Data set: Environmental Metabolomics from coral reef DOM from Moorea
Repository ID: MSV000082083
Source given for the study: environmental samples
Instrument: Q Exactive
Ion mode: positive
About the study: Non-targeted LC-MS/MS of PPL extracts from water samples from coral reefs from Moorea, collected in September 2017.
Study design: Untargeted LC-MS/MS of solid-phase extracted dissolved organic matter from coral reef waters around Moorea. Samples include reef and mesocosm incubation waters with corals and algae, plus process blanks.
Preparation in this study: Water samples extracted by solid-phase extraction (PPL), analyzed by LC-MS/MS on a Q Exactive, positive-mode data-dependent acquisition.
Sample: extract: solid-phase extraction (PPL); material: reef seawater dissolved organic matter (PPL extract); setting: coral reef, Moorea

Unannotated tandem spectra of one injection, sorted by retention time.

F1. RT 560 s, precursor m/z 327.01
m/e	abundance
81.0701	23
93.0700	17
95.0858	21
98.9843	999
105.0697	18
107.0856	20
109.1012	15
116.9948	17
119.0858	17
121.1014	17
133.1012	19
145.1013	15
157.1017	15
161.0965	14
174.9924	186
207.1174	18
217.1225	17
251.0003	37
267.1387	20
281.1540	19
309.1477	21
309.1853	22

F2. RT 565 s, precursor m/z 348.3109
m/e	abundance
85.1013	25
88.0758	76
91.0542	12
100.0759	26
102.0916	23
106.0863	14
116.1072	12
118.0864	422
133.1016	9
135.0805	10
144.1020	58
146.1179	10
162.1127	167
222.1490	14
274.2540	10
310.2280	11
312.2282	10
313.1782	22
330.3004	38
331.1545	11
331.1926	19
348.3130	999

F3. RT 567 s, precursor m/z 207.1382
m/e	abundance
81.0703	63
85.0650	453
91.0543	79
93.0700	136
95.0493	177
105.0700	162
107.0856	581
109.0649	64
111.0807	87
119.0857	201
121.1013	178
123.0807	72
131.0857	136
133.1014	171
147.0806	100
147.1169	356
149.0963	999
161.1328	158
165.1275	69
175.0759	69
189.1277	188
207.1380	426

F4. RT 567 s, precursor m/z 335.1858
m/e	abundance
81.0701	771
93.0699	631
95.0857	780
105.0701	710
107.0855	866
109.1013	779
119.0856	855
133.1012	661
143.0857	823
145.1012	795
157.1014	999
159.1171	634
171.1170	649
185.1327	567
197.1331	641
215.1436	708
243.1380	728
257.1549	597
275.1645	618
303.1588	546
317.2083	580
335.1829	979

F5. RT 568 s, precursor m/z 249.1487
m/e	abundance
83.0130	114
105.0700	136
107.0857	99
119.0857	322
131.0856	88
133.1013	299
143.0857	171
145.1013	95
147.0806	162
147.1170	142
156.0936	100
161.0963	148
161.1327	748
171.1171	448
175.0754	115
175.1121	176
189.0912	274
189.1276	703
199.1118	157
202.0991	157
217.1228	559
249.1488	999

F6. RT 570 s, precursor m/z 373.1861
m/e	abundance
81.0701	19
83.0494	131
85.0286	31
93.0701	13
95.0856	46
101.0598	241
105.0700	16
107.0856	17
111.0442	645
119.0858	15
121.1013	12
123.0805	31
129.0547	302
141.0911	32
147.0653	77
157.1015	12
169.0863	164
171.1166	17
187.0967	999
227.1279	120
245.1380	40
373.1867	303

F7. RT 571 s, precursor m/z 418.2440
m/e	abundance
83.0493	35
88.0216	17
101.0598	157
111.0441	351
119.0857	13
129.0547	488
147.0653	286
183.1018	234
199.1121	15
201.1122	999
227.1066	19
245.1168	23
255.1591	55
287.1276	17
305.1372	26
311.1481	33
329.1595	115
337.1646	29
347.1695	12
383.2128	20
387.2003	15
401.2177	294

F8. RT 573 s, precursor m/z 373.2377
m/e	abundance
99.0805	938
105.0699	311
111.0441	568
119.0856	309
131.0856	336
143.0856	360
145.1012	319
155.0856	477
157.1013	442
159.1170	352
169.1015	516
175.1119	410
183.1169	596
187.0967	879
197.1326	795
211.1482	456
221.1328	342
225.1280	448
225.1635	426
253.1956	507
263.1794	422
281.1898	999

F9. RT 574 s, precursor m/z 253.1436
m/e	abundance
81.0701	26
95.0493	54
95.0855	34
107.0856	23
109.1013	26
119.0856	38
121.1013	22
123.0441	21
133.1013	40
137.0599	258
147.1168	26
161.0963	32
165.0549	98
165.0911	24
175.1122	24
175.1495	25
179.1069	999
193.1225	81
203.1796	31
221.1178	198
235.1124	26
253.1424	86

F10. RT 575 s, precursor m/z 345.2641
m/e	abundance
79.0545	177
81.0701	368
85.1013	437
93.0700	325
95.0856	437
97.1013	162
99.0805	200
107.0856	270
113.0962	469
121.1013	629
125.0961	161
131.0857	156
139.1118	612
147.1170	237
149.0963	257
155.1068	205
165.1275	267
183.1381	264
217.1434	279
277.2162	999
295.2266	464
309.2423	462

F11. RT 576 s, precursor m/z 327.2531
m/e	abundance
79.0545	180
81.0701	383
85.1014	842
93.0700	310
95.0857	473
97.1013	169
107.0857	302
109.1013	182
113.0962	951
121.1013	659
131.0856	188
139.1119	550
141.1275	219
147.1170	184
149.0963	295
155.1067	268
165.1276	221
183.1381	320
217.1437	185
277.2162	999
295.2264	491
309.2434	348

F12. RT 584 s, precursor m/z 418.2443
m/e	abundance
83.0493	49
101.0598	115
109.1014	13
111.0441	332
129.0547	215
137.0962	22
147.0653	73
165.0912	27
183.1018	85
201.1122	756
255.1591	71
273.1697	92
401.2176	999

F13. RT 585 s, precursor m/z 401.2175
m/e	abundance
83.0494	102
95.0856	36
99.0445	25
101.0599	201
105.0699	31
107.0859	35
109.1012	42
111.0442	470
119.0856	38
121.0648	27
129.0548	342
131.0859	25
137.0962	47
145.1015	26
147.0650	139
157.1013	27
165.0911	48
183.1022	108
201.1124	999
255.1593	93
273.1694	106
401.2201	768

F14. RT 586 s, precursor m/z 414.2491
m/e	abundance
87.0443	316
117.0547	41
121.0649	125
161.0961	18
163.0755	63
177.1277	999
207.1019	438
219.1382	50
263.1644	529
341.1599	17

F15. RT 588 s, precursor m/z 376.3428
m/e	abundance
75.0443	18
85.1013	15
88.0757	32
89.0597	9
102.0914	177
116.1070	11
120.1020	7
132.1019	12
134.1176	127
146.1176	12
300.2891	6
318.3001	12
332.3156	12
376.3424	999

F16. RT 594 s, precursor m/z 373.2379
m/e	abundance
81.0701	236
93.0701	225
95.0857	240
99.0806	387
101.0598	285
107.0858	192
111.0442	628
119.0854	209
121.1014	191
129.0549	329
145.1012	203
155.0858	248
157.1015	251
159.1171	219
169.0863	190
169.1015	260
183.1171	269
187.0968	999
197.1327	373
213.1277	208
253.1955	501
281.1901	319

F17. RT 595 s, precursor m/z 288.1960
m/e	abundance
81.0701	17
95.0856	21
104.0496	41
107.0856	31
109.1013	35
111.0807	23
121.1012	18
122.0602	46
123.1169	17
125.0962	69
139.1118	17
143.0704	70
146.0963	20
149.1327	45
167.1433	999
172.1117	21
185.1538	93
200.1434	84
214.1592	48
218.1544	25
242.1906	254
260.2010	233

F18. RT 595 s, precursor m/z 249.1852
m/e	abundance
95.0856	107
105.0700	113
107.0856	124
119.0857	153
121.1013	127
133.1013	213
147.1171	175
161.0963	122
161.1328	121
163.1482	117
171.1172	211
173.1326	126
175.1118	164
175.1481	105
189.1279	212
189.1638	169
203.1799	121
213.1642	276
217.1233	206
231.1383	139
231.1744	224
249.1851	999

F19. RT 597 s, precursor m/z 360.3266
m/e	abundance
81.0700	16
83.0857	25
85.1014	60
93.0699	20
95.0856	19
100.1124	20
107.0854	20
109.1013	27
114.0916	31
114.1279	548
135.0806	48
145.1013	18
149.0965	31
163.1119	168
177.1276	54
191.1432	51
234.1854	24
247.2058	356
261.2218	26
298.3114	20
342.3148	32
360.3271	999

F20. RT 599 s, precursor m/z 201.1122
m/e	abundance
81.0701	20
83.0494	213
85.0286	16
95.0857	34
97.0649	121
111.0442	999
115.0755	455
123.0805	17
129.0548	516
141.0912	29
143.0705	174
145.1014	17
159.1171	13
161.0810	109
169.0863	45
201.1123	409

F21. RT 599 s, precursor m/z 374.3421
m/e	abundance
83.0857	6
85.1013	115
114.1279	105
126.1278	19
127.1482	12
135.0806	28
166.1228	22
191.1431	9
248.2011	17
261.2213	19
292.2631	17
374.3420	999

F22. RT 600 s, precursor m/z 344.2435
m/e	abundance
81.0701	45
95.0856	25
111.0441	98
121.1012	27
125.0597	25
135.1169	42
137.0598	646
137.1324	23
147.1169	47
149.0962	31
161.0962	47
163.1118	27
175.1119	40
179.1068	26
203.1796	88
213.1640	37
221.1904	29
231.1745	142
249.1850	147
277.1797	999
295.1902	447
309.2058	55

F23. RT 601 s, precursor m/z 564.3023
m/e	abundance
83.0494	39
97.0649	25
111.0442	281
115.0755	73
129.0548	59
143.0704	108
161.0811	39
169.0862	62
187.0969	10
201.1124	999
227.1280	29
387.2020	222

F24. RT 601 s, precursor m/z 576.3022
m/e	abundance
83.0493	75
85.0285	21
95.0856	20
101.0599	105
111.0442	425
123.0808	20
129.0547	153
141.0911	15
147.0653	35
169.0861	191
187.0967	999
227.1281	202
245.1378	30
373.1862	243
413.2177	27
501.2333	25
559.2758	580

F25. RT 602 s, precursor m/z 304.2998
m/e	abundance
91.0543	410
212.2375	235
304.2997	999

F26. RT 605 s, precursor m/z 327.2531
m/e	abundance
79.0545	140
81.0701	316
85.1013	758
93.0700	273
95.0856	569
107.0856	218
109.1014	134
113.0962	999
119.0857	132
121.1013	578
131.0857	154
139.1119	415
147.1170	239
149.0963	286
155.1068	211
165.1276	329
167.1069	156
183.1381	281
277.2162	853
295.2264	252
309.1855	156
309.2426	402

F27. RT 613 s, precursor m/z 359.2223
m/e	abundance
81.0701	567
91.0543	475
93.0700	300
95.0856	417
105.0700	999
107.0856	299
109.1013	654
119.0857	526
121.1013	264
131.0856	424
133.1013	475
143.0857	358
145.1013	794
147.1169	255
157.1014	476
171.1169	250
177.0912	444
197.1326	336
231.1382	281
243.1382	938
257.1538	417
299.2004	808

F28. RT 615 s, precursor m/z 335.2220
m/e	abundance
81.0701	999
91.0543	389
93.0700	231
95.0856	459
105.0700	315
107.0857	296
109.1013	305
119.0857	301
121.1013	232
131.0856	334
133.1013	306
137.0599	383
145.1013	310
159.1171	299
161.0963	213
177.0912	488
197.1327	221
231.1381	274
271.2057	468
299.2009	356
303.1960	449
317.2136	278

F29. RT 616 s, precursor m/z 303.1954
m/e	abundance
81.0701	684
93.0700	326
95.0856	643
105.0701	409
107.0857	504
109.1014	768
119.0857	529
121.1013	374
123.1170	409
133.1014	465
145.1012	478
157.1014	428
159.1171	415
161.0599	457
171.1169	409
175.0577	370
183.1172	333
243.1745	351
271.1331	496
271.1691	509
285.1239	420
285.1850	999

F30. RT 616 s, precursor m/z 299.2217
m/e	abundance
81.0701	11
83.0492	164
85.0285	24
85.0649	12
95.0855	39
101.0597	557
103.0389	11
111.0440	999
123.0804	24
129.0546	639
141.0909	29
147.0652	281
169.0860	192
187.0965	199
299.2216	914

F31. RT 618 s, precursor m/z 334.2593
m/e	abundance
81.0701	28
83.0493	47
83.0857	13
95.0856	41
97.1012	12
101.0598	276
109.1013	30
111.0442	401
123.0804	10
123.1168	14
129.0547	339
147.0653	200
169.0862	70
178.1591	14
187.0967	345
225.1280	10
285.1479	12
293.1929	36
299.2217	999

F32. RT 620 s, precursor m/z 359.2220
m/e	abundance
81.0701	612
91.0543	394
93.0700	543
95.0856	632
105.0700	999
107.0856	524
109.1013	902
119.0857	642
121.1012	382
131.0857	559
133.1013	459
143.0857	502
145.1013	755
155.0857	388
157.1014	636
159.1170	446
171.1169	437
197.1326	643
243.1382	835
253.1953	418
299.2003	918
359.2198	393

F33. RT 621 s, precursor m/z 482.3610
m/e	abundance
86.0966	108
104.1070	999
124.9999	65
184.0735	147
482.3607	172

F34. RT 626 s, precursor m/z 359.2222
m/e	abundance
81.0701	518
91.0543	385
93.0700	360
95.0856	465
105.0700	799
107.0856	389
109.1013	999
119.0857	477
121.1013	281
131.0856	391
133.1013	452
143.0857	385
145.1013	684
157.1014	497
159.1171	274
171.1170	309
177.0912	352
197.1326	442
231.1381	267
243.1381	769
257.1539	331
299.2008	695

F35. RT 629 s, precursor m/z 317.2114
m/e	abundance
81.0701	240
93.0700	101
95.0857	320
105.0701	201
107.0858	136
109.1014	252
111.1171	197
119.0857	193
121.1013	111
131.0858	122
133.1013	194
143.0858	117
145.1013	198
151.0393	113
157.1015	141
159.1170	126
161.0964	138
171.1170	112
197.1328	116
207.1019	999
243.1379	196
299.2014	303

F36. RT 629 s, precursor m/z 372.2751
m/e	abundance
81.0701	91
83.0858	51
95.0857	100
97.1013	56
107.0856	47
109.1013	73
111.0442	67
121.1013	47
133.1014	38
137.0599	444
147.1170	47
149.1326	49
161.1327	48
175.1121	45
175.1483	36
231.2115	47
259.2057	91
277.2166	130
283.2633	105
305.2112	999
323.2222	307
372.2703	51

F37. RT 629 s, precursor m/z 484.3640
m/e	abundance
81.0702	97
95.0857	103
97.1013	93
99.0805	66
100.1122	446
107.0857	122
109.1014	97
125.0963	196
135.0806	100
141.0911	105
153.0913	95
154.1228	205
170.1178	999
186.1491	530
202.1440	294
203.1280	102
251.2008	384
252.1961	88
283.2269	149
284.2220	89
370.2597	77
484.3598	108

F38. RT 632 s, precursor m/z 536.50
m/e	abundance
79.0546	25
80.0498	27
81.0701	46
82.0654	24
91.0544	32
93.0700	42
94.0653	157
95.0857	40
96.0809	26
105.0700	33
107.0857	28
109.1014	26
119.0855	34
121.1014	30
133.1012	34
184.0737	30
250.2533	57
256.2637	29
262.2531	999
280.2636	149
500.4826	19
518.4943	70

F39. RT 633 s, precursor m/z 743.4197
m/e	abundance
83.0860	29
87.0502	28
93.0702	30
95.0857	31
107.0855	44
119.0855	30
149.0959	36
203.1434	30
270.3152	137
362.9512	35
383.2050	999

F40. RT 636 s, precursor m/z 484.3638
m/e	abundance
81.0701	107
95.0856	114
109.1013	164
111.0806	126
114.0915	59
123.1169	66
125.0599	329
127.1118	133
128.1435	222
135.1170	71
142.0865	999
143.0705	211
154.1228	369
169.1225	165
174.1127	404
175.0968	99
186.1491	991
279.2319	435
310.2011	137
311.2580	164
342.2280	198
484.3602	103

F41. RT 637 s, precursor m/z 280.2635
m/e	abundance
79.0545	147
81.0701	942
83.0857	549
91.0543	149
93.0700	240
95.0856	999
97.1013	370
100.0757	154
105.0699	172
107.0856	228
109.1013	679
119.0857	275
121.1013	270
123.1169	341
133.1013	396
135.1169	221
147.1169	249
149.1326	149
161.1327	239
245.2265	520
263.2371	479
280.2624	310

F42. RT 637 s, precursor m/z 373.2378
m/e	abundance
95.0856	228
105.0700	237
107.0856	209
119.0856	205
143.0857	183
145.1013	193
155.0856	290
157.1013	250
159.1170	312
169.1012	280
171.1169	224
183.1170	402
197.1326	760
211.1123	203
211.1482	310
225.1277	451
239.1433	236
253.1952	915
281.1900	999
313.2176	396
341.2116	235
373.2386	719

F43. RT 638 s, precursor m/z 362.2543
m/e	abundance
109.1013	37
111.0441	36
115.0755	16
127.1118	103
129.0183	15
129.0547	14
143.0704	12
185.1537	999
201.1122	55

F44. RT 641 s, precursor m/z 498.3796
m/e	abundance
81.0701	66
83.0857	106
95.0856	90
109.1012	76
111.0805	107
128.1070	59
128.1434	999
135.1168	58
139.0754	254
153.1274	88
154.1228	111
156.1021	590
174.1126	401
186.1490	245
188.1282	310
189.1122	109
261.2213	59
266.2114	178
279.2317	392
298.2374	180
311.2578	146
498.3785	105

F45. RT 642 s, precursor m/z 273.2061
m/e	abundance
83.0492	139
97.0648	115
101.0597	153
111.0440	997
115.0753	734
129.0545	462
143.0702	823
147.0650	79
161.0808	999

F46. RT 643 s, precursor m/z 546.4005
m/e	abundance
81.0704	87
85.1014	186
87.0442	83
89.0599	999
93.0700	103
95.0855	60
107.0857	61
109.1016	67
121.0650	573
133.0860	679
135.0805	169
147.0806	145
149.0962	201
163.1121	100
165.0913	246
177.1125	176
209.1172	145
247.2054	156
291.2322	317
335.2580	59
403.2336	218
529.3751	167

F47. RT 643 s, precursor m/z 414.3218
m/e	abundance
85.1014	223
89.0599	513
91.0543	32
93.0700	87
95.0857	22
119.0493	20
121.0649	698
133.0860	271
139.0754	21
147.0805	66
149.0962	25
156.1022	28
165.0913	454
177.1125	72
183.1018	58
209.1174	127
227.1280	31
247.2057	57
271.1541	999
291.2318	74
397.2950	95
414.3166	26

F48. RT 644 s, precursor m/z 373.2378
m/e	abundance
81.0701	168
93.0700	81
95.0856	124
105.0700	138
109.1013	98
119.0858	110
131.0857	110
143.0857	108
145.1013	124
155.0856	115
157.1014	178
159.1171	126
169.1012	139
171.1170	120
183.1170	143
185.1327	91
197.1327	184
253.1953	149
281.1896	87
341.2120	168
355.2271	98
373.2366	999

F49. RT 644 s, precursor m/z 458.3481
m/e	abundance
81.0700	105
85.1014	215
89.0599	998
93.0700	167
95.0857	103
107.0856	88
109.1012	97
119.0857	84
121.0649	999
121.1012	100
133.0861	747
135.0804	130
147.0807	167
149.0964	167
163.1121	78
165.0913	639
177.1129	140
209.1173	250
247.2061	133
291.2318	258
315.1804	944
441.3219	282

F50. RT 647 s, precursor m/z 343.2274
m/e	abundance
81.0701	370
93.0700	283
95.0856	387
105.0700	340
107.0856	354
109.1013	319
119.0857	398
131.0857	281
143.0858	457
145.1013	458
157.1015	510
159.1171	377
169.1013	274
171.1171	359
185.1326	307
199.1485	425
209.1327	481
227.1434	604
255.2110	371
265.1951	326
283.2054	999
325.2184	317

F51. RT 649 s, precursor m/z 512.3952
m/e	abundance
81.0701	80
95.0856	85
97.1013	86
107.0856	120
109.1013	87
125.0963	138
128.1435	123
135.0805	108
135.1169	84
142.1592	689
153.0911	110
154.1228	135
170.1177	999
186.1490	354
202.1439	274
203.1278	95
233.2266	109
279.2318	229
294.2427	107
311.2580	120
326.2691	84
512.3936	97

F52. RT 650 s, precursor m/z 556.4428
m/e	abundance
83.0858	22
85.1014	184
87.0443	50
89.0599	999
97.1013	41
99.1170	22
107.0704	19
111.1170	32
117.0912	63
131.0704	19
133.0861	557
169.1954	19
177.1124	182
213.2216	23
221.1387	29
257.2477	81
283.1750	22
301.2738	42
371.2281	47
447.3477	26
539.4160	82
556.4423	17

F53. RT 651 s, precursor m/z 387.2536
m/e	abundance
81.0711	43
83.0868	30
93.0712	39
95.0868	46
107.0868	28
109.1014	50
119.0859	32
121.1013	29
143.0859	26
145.1015	27
159.1169	24
187.0757	43
211.1117	24
215.0706	364
229.0861	52
295.2068	33
309.2194	33
327.2317	30
337.2169	52
355.2276	999
369.2437	231
387.2485	233

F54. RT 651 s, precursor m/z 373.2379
m/e	abundance
81.0701	273
93.0700	175
95.0857	249
105.0700	137
107.0856	197
109.1013	216
119.0858	169
121.1014	150
145.1014	155
157.1015	173
171.1170	165
183.1171	207
197.1331	163
281.1894	201
295.2044	160
299.2027	148
313.2159	257
323.2013	199
327.2667	205
341.2118	999
355.2245	280
355.2648	181

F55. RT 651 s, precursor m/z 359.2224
m/e	abundance
81.0702	395
95.0856	380
105.0700	265
109.1014	488
116.0532	319
119.0858	406
133.1013	281
145.1013	348
157.1015	376
159.1172	282
171.1174	320
185.1331	301
197.1330	370
199.1489	286
213.1643	301
253.1952	772
271.2061	354
281.1900	318
299.2015	657
327.1950	999
327.2336	460
341.2477	419

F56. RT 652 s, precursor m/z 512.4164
m/e	abundance
83.0858	19
85.1014	171
87.0442	36
89.0599	999
97.1013	47
99.1169	24
111.1170	34
117.0911	54
133.0861	571
169.1954	21
170.1178	56
172.1334	38
177.1124	181
213.2216	22
221.1386	30
239.1492	22
257.2478	77
283.1751	20
301.2738	48
327.2015	84
447.3476	19
495.3897	125

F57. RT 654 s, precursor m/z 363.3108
m/e	abundance
81.0698	11
83.0858	18
85.1014	163
89.0599	999
97.1014	29
99.1171	17
107.0704	62
111.1171	14
113.1324	12
133.0860	355
151.0967	51
177.1124	67
195.1229	188
251.0459	12
345.1833	12
345.2227	10
363.3113	49

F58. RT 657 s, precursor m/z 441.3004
m/e	abundance
81.0700	53
95.0855	56
107.0857	38
109.1014	54
121.1010	38
123.1169	36
215.0704	160
247.1117	52
261.1274	52
265.1224	69
341.2116	566
353.2112	63
355.2272	214
367.2267	47
377.2851	45
387.2679	39
396.2610	36
405.2794	999
409.2292	45
409.2753	36
423.2899	985
441.3029	704

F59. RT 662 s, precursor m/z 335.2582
m/e	abundance
81.0701	49
95.0857	69
107.0856	68
109.1014	79
119.0857	40
121.1013	68
123.1168	36
133.1013	66
135.1170	73
147.1170	56
149.1327	38
161.1327	46
163.1119	45
163.1484	38
175.1482	59
189.1641	43
191.1431	58
257.2259	35
275.2369	228
285.2224	36
285.2581	81
303.2318	999

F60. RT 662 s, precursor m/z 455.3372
m/e	abundance
81.0702	36
83.0859	26
95.0857	40
97.1014	23
105.0701	22
107.0856	21
109.1015	33
121.1012	24
123.1168	26
133.1014	22
147.1171	22
215.0706	184
261.1276	63
355.2275	999
367.2277	92
391.3015	45
393.3177	38
401.2860	26
419.2954	623
423.2444	33
437.3063	459
447.3476	25

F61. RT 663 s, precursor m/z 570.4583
m/e	abundance
85.1014	122
87.0443	45
89.0599	999
95.0857	20
99.1171	18
107.0704	22
113.1328	16
117.0913	19
133.0861	691
145.1228	32
177.1124	210
183.2112	34
221.1389	36
227.1045	40
227.2009	149
239.1490	24
283.1758	38
327.2020	37
371.2282	182
413.2317	22
447.3474	22
553.4385	42

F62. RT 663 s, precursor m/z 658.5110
m/e	abundance
83.0856	21
85.1014	187
87.0442	75
89.0599	999
95.0856	16
97.1012	19
109.1015	31
111.1172	15
117.0913	60
131.0706	19
133.0861	639
177.1126	201
183.2106	41
221.1388	21
227.2012	220
227.2367	16
271.2630	20
315.2889	41
447.3436	20
459.2803	37
641.4831	44
658.5124	16

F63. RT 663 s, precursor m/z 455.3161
m/e	abundance
81.0703	40
89.0599	32
95.0856	50
107.0857	32
109.1012	35
119.0859	26
121.1012	26
133.1013	32
135.1171	25
215.0705	241
261.1278	60
278.1307	26
279.1380	26
355.2274	999
367.2270	88
391.3029	45
393.3164	38
419.2953	655
423.2511	30
437.3056	426
447.3446	27
455.3188	366
